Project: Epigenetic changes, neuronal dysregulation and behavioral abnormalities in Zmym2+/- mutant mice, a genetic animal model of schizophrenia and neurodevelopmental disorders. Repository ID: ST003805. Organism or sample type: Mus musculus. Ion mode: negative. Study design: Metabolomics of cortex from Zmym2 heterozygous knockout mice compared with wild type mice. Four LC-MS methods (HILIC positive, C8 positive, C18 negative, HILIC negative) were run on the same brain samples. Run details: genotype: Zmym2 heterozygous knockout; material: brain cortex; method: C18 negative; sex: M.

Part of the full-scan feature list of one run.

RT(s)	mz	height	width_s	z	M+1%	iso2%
109	88.988	9.6e5	3	-	-	-
110	87.925	5.7e5	7	-	-	-
110	117.929	3.5e5	51	-	-	-
111	89.024	2.1e6	3	-	-	-
111	129.976	3.7e5	4	-	-	-
112	146.962	3.3e5	7	-	-	-
112	103.920	5.5e5	3	-	-	-
113	88.988	1.0e6	5	-	-	-
114	87.925	5.4e5	5	-	-	-
114	103.920	5.3e5	3	-	-	-
114	146.962	3.4e5	4	-	-	-
116	98.956	8.4e5	8	-	-	-
116	78.959	7.9e5	4	-	-	-
117	103.920	5.2e5	2	-	-	-
118	146.962	3.3e5	2	-	-	-
119	88.988	9.1e5	3	-	-	-
119	78.959	7.4e5	5	-	-	-
121	88.988	1.0e6	2	-	-	-
121	140.986	7.3e5	11	-	-	-
121	103.920	6.6e5	4	-	-	-
121	109.004	3.3e5	12	-	-	-
122	146.962	3.4e5	5	-	-	-
122	89.024	2.0e6	14	-	-	-
123	98.956	8.3e5	4	-	-	-
123	122.976	6.8e5	3	-	-	-
123	103.920	5.6e5	3	-	-	-
123	129.976	3.9e5	16	-	-	-
123	88.988	9.8e5	2	-	-	-
124	88.988	9.1e5	1	-	-	-
126	88.988	9.6e5	2	-	-	-
126	140.986	6.9e5	1	-	-	-
126	78.959	6.6e5	9	-	-	-
127	103.920	5.8e5	5	-	-	-
129	88.988	1.0e6	3	-	-	-
130	88.988	9.9e5	2	-	-	-
130	140.986	7.2e5	4	-	-	-
131	98.956	8.3e5	8	-	-	-
131	129.976	3.9e5	3	-	-	-
131	146.962	3.5e5	4	-	-	-
131	146.962	3.7e5	3	-	-	-
132	88.988	1.0e6	2	-	-	-
132	103.920	5.7e5	5	-	-	-
134	87.925	5.7e5	16	-	-	-
134	129.976	3.8e5	2	-	-	-
135	98.956	8.7e5	5	-	-	-
135	87.925	5.2e5	2	-	-	-
135	78.959	5.6e5	2	-	-	-
137	78.959	5.2e5	1	-	-	-
138	140.986	7.4e5	8	-	-	-
139	103.920	6.3e5	5	-	-	-
139	89.024	2.0e6	8	-	-	-
139	87.925	6.0e5	4	-	-	-
140	88.988	1.0e6	5	-	-	-
140	140.986	6.8e5	1	-	-	-
140	129.976	4.1e5	6	-	-	-
140	78.959	6.0e5	6	-	-	-
140	146.962	3.7e5	2	-	-	-
141	88.988	1.0e6	1	-	-	-
141	140.986	7.8e5	2	-	-	-
141	103.920	6.0e5	4	-	-	-
141	129.976	4.3e5	4	-	-	-
142	248.973	4.3e5	85	-	-	-
142	146.962	3.8e5	1	-	-	-
143	140.986	7.0e5	1	-	-	-
144	88.988	1.1e6	5	-	-	-
144	98.956	9.1e5	10	-	-	-
144	122.976	7.0e5	25	-	-	-
144	87.925	6.2e5	5	-	-	-
145	103.920	5.8e5	1	-	-	-
146	112.986	1.1e6	97	-	-	-
146	140.986	7.6e5	3	-	-	-
146	103.920	5.9e5	4	-	-	-
146	146.962	3.5e5	4	-	-	-
149	88.988	9.5e5	3	-	-	-
149	140.986	7.0e5	5	-	-	-
151	122.976	6.3e5	2	-	-	-
152	88.988	9.7e5	3	-	-	-
152	78.959	5.0e5	2	-	-	-
152	122.976	6.2e5	2	-	-	-
152	146.962	3.4e5	4	-	-	-
153	78.959	5.2e5	9	-	-	-
153	103.920	5.8e5	5	-	-	-
154	122.976	6.7e5	2	-	-	-
154	103.920	5.7e5	1	-	-	-
155	88.988	1.1e6	11	-	-	-
155	87.925	5.9e5	11	-	-	-
155	103.920	5.5e5	1	-	-	-
155	146.962	3.6e5	3	-	-	-
157	140.986	7.6e5	2	1	3	-
157	146.962	3.7e5	6	-	-	-
160	103.920	5.7e5	7	-	-	-
160	98.956	9.4e5	2	-	-	-
160	140.986	7.5e5	3	-	-	-
160	129.976	4.2e5	20	-	-	-
160	87.925	5.9e5	8	-	-	-
161	89.024	2.1e6	74	-	-	-
161	78.959	4.7e5	1	-	-	-
162	103.920	5.5e5	1	-	-	-
163	78.959	4.7e5	2	-	-	-
163	122.976	6.9e5	8	-	-	-
163	146.962	3.7e5	5	-	-	-
164	103.920	5.7e5	3	-	-	-
164	78.959	4.5e5	2	-	-	-
165	122.976	6.3e5	2	-	-	-
166	88.988	9.4e5	2	-	-	-
166	140.986	7.3e5	9	-	-	-
168	87.925	5.7e5	4	-	-	-
169	103.920	5.6e5	1	-	-	-
170	98.956	9.6e5	14	-	-	-
170	103.920	6.0e5	5	-	-	-
170	87.925	5.6e5	2	-	-	-
170	146.962	3.7e5	4	-	-	-
170	117.019	3.3e5	38	-	-	-
173	88.988	1.1e6	6	-	-	-
173	140.986	7.2e5	2	-	-	-
173	122.976	7.1e5	12	-	-	-
173	87.925	6.2e5	9	-	-	-
173	78.959	4.8e5	88	-	-	-
173	129.976	4.2e5	7	-	-	-
173	146.962	4.0e5	7	-	-	-
174	140.986	6.9e5	2	-	-	-
175	103.920	5.9e5	2	-	-	-
177	88.988	1.0e6	3	-	-	-
177	140.986	7.0e5	2	-	-	-
177	103.920	6.1e5	2	-	-	-
178	140.986	7.6e5	2	-	-	-
179	146.962	3.4e5	2	-	-	-
180	103.920	6.3e5	3	-	-	-
180	98.956	9.3e5	10	-	-	-
180	122.976	6.7e5	2	-	-	-
180	146.962	3.4e5	3	-	-	-
182	122.976	6.3e5	2	-	-	-
183	140.986	7.3e5	4	-	-	-
183	129.976	3.9e5	8	-	-	-
185	88.988	9.9e5	8	-	-	-
185	103.920	6.1e5	3	-	-	-
186	122.976	6.7e5	3	-	-	-
186	87.925	5.9e5	11	-	-	-
188	140.986	7.2e5	2	-	-	-
188	146.962	3.5e5	5	-	-	-
189	140.986	7.2e5	5	-	-	-
189	129.976	3.9e5	9	-	-	-
189	88.988	1.0e6	9	-	-	-
189	98.956	8.4e5	4	-	-	-
189	122.976	6.8e5	9	-	-	-
192	103.920	5.9e5	2	-	-	-
193	98.956	9.5e5	6	-	-	-
193	140.986	7.2e5	2	-	-	-
194	103.920	6.1e5	3	-	-	-
196	129.976	4.0e5	3	-	-	-
197	87.925	5.6e5	1	-	-	-
197	140.986	7.9e5	2	-	-	-
197	122.976	7.0e5	3	-	-	-
197	146.962	4.3e5	7	-	-	-
197	118.942	3.8e5	202	-	-	-
197	242.981	3.8e5	429	-	-	-
197	180.912	5.0e5	411	-	-	-
197	164.947	3.5e5	439	-	-	-
197	216.909	3.4e5	194	-	-	-
198	140.986	7.8e5	2	-	-	-
199	103.920	6.8e5	5	-	-	-
199	129.976	4.7e5	5	-	-	-
201	140.986	7.2e5	2	-	-	-
202	122.976	5.8e5	2	-	-	-
203	103.920	6.7e5	2	-	-	-
203	140.986	7.8e5	3	-	-	-
203	122.976	6.8e5	4	-	-	-
203	208.937	4.5e5	338	-	-	-
203	129.976	4.2e5	9	-	-	-
205	98.956	8.3e5	1	-	-	-
205	103.920	5.7e5	2	-	-	-
207	122.976	6.8e5	2	-	-	-
207	103.920	6.2e5	2	-	-	-
208	88.988	1.0e6	9	-	-	-
208	98.956	9.3e5	3	-	-	-
208	122.976	6.8e5	4	-	-	-
208	146.962	4.2e5	3	-	-	-
209	103.920	6.5e5	3	-	-	-
209	98.956	9.1e5	7	-	-	-
209	140.986	8.1e5	5	-	-	-
209	87.925	6.3e5	14	-	-	-
211	140.986	7.2e5	1	-	-	-
211	140.986	6.9e5	1	-	-	-
214	103.920	5.8e5	3	-	-	-
214	140.986	7.1e5	3	1	3	-
214	146.962	3.8e5	6	-	-	-
215	88.988	1.0e6	3	-	-	-
215	103.920	6.0e5	2	-	-	-
216	122.976	6.7e5	2	-	-	-
216	87.925	5.8e5	2	-	-	-
217	88.988	8.8e5	1	1	3	-
218	122.976	6.2e5	2	-	-	-
218	140.986	7.1e5	1	-	-	-
218	88.988	9.2e5	1	-	-	-
219	140.986	7.8e5	3	-	-	-
219	98.956	8.8e5	4	-	-	-
219	103.920	5.8e5	3	-	-	-
220	117.019	3.5e5	47	1	5	-
220	122.976	6.7e5	3	-	-	-
222	88.988	1.1e6	21	-	-	-
